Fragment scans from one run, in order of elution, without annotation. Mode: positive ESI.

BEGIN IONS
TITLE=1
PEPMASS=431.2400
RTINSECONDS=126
116.069 13
130.048 11
142.118 25
146.055 13
152.060 9
152.104 9
155.077 15
157.092 19
160.002 9
184.111 9
185.043 9
187.064 24
187.106 12
187.139 46
197.124 13
199.104 13
200.098 10
211.137 9
215.132 17
217.113 100
218.114 28
229.114 10
235.086 26
248.954 9
265.246 10
278.070 11
281.824 9
297.043 19
307.078 10
311.047 9
324.080 10
333.148 10
383.354 9
396.187 9
396.856 10
416.457 10
END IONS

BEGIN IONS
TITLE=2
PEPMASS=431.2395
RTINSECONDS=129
45.928 6
57.998 6
58.030 6
73.946 7
102.051 7
130.047 7
142.119 8
149.041 6
157.096 6
181.095 11
187.139 16
188.067 9
199.102 10
200.928 7
210.871 7
217.113 100
218.083 6
218.116 17
240.010 6
254.870 7
260.091 7
269.046 6
272.943 6
309.131 6
310.145 6
318.168 7
318.770 6
327.890 6
332.137 12
333.893 7
337.884 6
341.007 8
361.137 6
379.380 6
380.858 7
414.839 7
END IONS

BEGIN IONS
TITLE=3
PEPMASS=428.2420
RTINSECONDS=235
116.068 18
136.071 17
171.109 18
183.109 18
187.103 15
197.122 25
229.066 12
260.194 13
263.133 100
264.135 18
280.156 13
296.189 17
298.169 71
309.142 13
316.157 26
322.206 16
329.896 12
331.143 12
335.971 13
336.974 14
343.144 14
351.350 13
360.182 34
361.192 15
368.965 14
379.218 14
385.168 23
391.194 14
393.684 13
395.256 21
397.235 50
398.235 19
407.121 13
408.141 19
421.709 20
426.146 16
END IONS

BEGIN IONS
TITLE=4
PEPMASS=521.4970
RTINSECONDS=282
107.058 17
223.165 22
326.197 24
333.975 42
341.896 20
349.892 21
363.336 18
370.002 22
378.974 19
387.858 18
395.478 21
404.993 19
408.820 19
417.094 18
417.830 20
424.458 19
427.122 19
429.832 18
432.970 19
433.961 21
435.346 19
451.480 57
451.515 22
452.397 18
476.924 19
480.472 47
480.982 18
481.142 20
481.452 20
489.485 27
498.478 100
507.241 19
507.491 59
511.223 20
516.516 21
519.240 25
END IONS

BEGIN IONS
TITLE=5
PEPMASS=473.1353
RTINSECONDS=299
168.829 5
179.058 4
190.024 6
205.022 6
217.037 8
241.092 4
244.162 6
245.034 9
246.031 6
261.003 4
263.061 4
266.971 6
273.099 23
274.103 5
305.093 18
309.105 5
313.011 4
316.106 6
317.116 7
324.126 4
324.825 4
330.115 8
353.108 4
358.112 6
362.108 50
363.110 5
390.467 4
390.939 5
399.056 5
409.164 49
410.172 8
411.011 4
412.888 4
417.072 23
468.323 4
473.134 100
END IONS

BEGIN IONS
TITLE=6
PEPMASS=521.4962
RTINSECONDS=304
229.075 6
252.140 6
260.078 6
260.157 100
261.160 28
282.143 6
338.905 5
350.858 8
358.842 6
358.952 6
368.456 9
368.969 10
372.919 6
381.308 6
386.977 6
391.796 6
396.840 5
408.816 5
409.009 6
415.471 7
419.193 6
426.839 6
433.476 6
442.475 9
450.102 6
452.672 6
455.070 6
480.465 13
489.974 6
492.429 6
497.887 6
498.215 6
498.484 8
498.979 6
507.485 13
507.979 9
END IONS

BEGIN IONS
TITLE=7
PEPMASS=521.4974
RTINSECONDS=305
230.292 5
233.260 5
259.258 5
260.157 100
261.161 35
302.893 5
310.900 5
320.847 5
327.897 7
331.002 5
351.365 6
377.465 6
383.841 5
386.460 9
395.470 13
396.211 5
404.428 7
404.483 5
414.126 5
421.183 5
424.462 9
433.075 7
442.477 8
443.160 5
448.446 6
449.116 6
451.484 7
453.019 5
473.317 5
480.466 8
480.994 5
500.135 5
500.469 5
507.486 12
507.984 7
518.312 7
END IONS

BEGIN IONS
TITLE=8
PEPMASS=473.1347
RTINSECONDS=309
91.050 2
132.984 2
146.022 2
196.905 2
207.101 3
209.199 2
214.919 2
224.030 3
234.127 3
253.139 2
263.703 3
289.005 4
303.929 2
314.840 2
320.089 3
329.910 2
333.983 2
341.900 2
342.142 2
355.872 2
370.170 2
379.124 2
390.832 3
395.827 2
409.165 92
410.168 28
411.173 5
411.822 2
417.069 3
422.973 2
423.067 2
426.120 2
428.827 4
430.830 3
457.654 3
473.135 100
END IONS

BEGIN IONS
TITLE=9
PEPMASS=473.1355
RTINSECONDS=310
93.069 6
105.134 6
107.079 6
215.059 8
226.143 7
262.152 6
272.880 11
273.176 7
277.062 6
282.141 6
287.037 6
289.008 6
291.013 6
296.074 6
315.388 7
317.124 6
327.890 8
332.411 6
343.852 6
351.954 8
369.170 6
379.791 7
386.828 8
394.862 7
396.840 7
407.189 7
409.165 100
410.171 24
410.378 7
411.173 6
417.060 7
418.835 7
429.832 6
450.461 6
454.031 7
473.135 81
END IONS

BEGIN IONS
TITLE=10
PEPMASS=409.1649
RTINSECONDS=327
100.965 4
116.067 4
142.182 5
158.058 4
173.833 3
214.922 4
223.153 4
225.895 5
236.103 5
246.047 3
252.908 3
254.908 4
254.978 3
263.048 4
267.070 4
277.013 4
297.832 4
302.723 4
304.998 4
307.030 3
310.123 4
315.328 4
316.840 8
321.201 16
321.261 4
322.203 3
333.851 3
336.201 4
339.212 12
340.214 7
350.868 4
357.228 8
368.873 9
370.866 6
386.878 6
409.164 100
END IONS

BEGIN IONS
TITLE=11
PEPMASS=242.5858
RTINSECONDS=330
66.052 37
67.963 37
96.003 33
108.933 33
118.918 50
119.082 92
132.093 31
134.938 32
136.926 100
147.111 57
149.124 32
164.977 38
165.074 37
170.107 34
170.957 33
172.966 33
184.954 38
185.899 31
193.937 31
194.898 63
197.076 63
200.046 32
203.906 36
210.080 31
213.028 44
216.067 37
223.089 45
230.965 89
236.976 50
237.117 33
END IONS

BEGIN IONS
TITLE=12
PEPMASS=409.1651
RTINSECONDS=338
122.112 14
167.140 12
214.037 15
234.054 12
242.918 11
246.041 13
248.935 12
252.914 13
256.875 12
262.261 12
272.286 13
274.890 28
283.044 11
305.293 13
313.011 12
316.840 17
321.202 56
322.207 13
325.392 12
328.889 14
330.879 12
334.027 11
334.122 13
334.858 16
339.211 39
340.144 12
340.213 22
341.217 33
347.153 12
348.203 12
352.867 29
357.219 19
368.876 19
370.874 17
378.827 12
409.164 100
END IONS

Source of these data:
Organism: Pseudomonas aeruginosa
Instrument: maXis
Strain: clinical isolate
Extract: crude extract
Method: maXis
Dataset: Pseudomonas aeruginosa clinic isolates crude extraction Dataset
Repository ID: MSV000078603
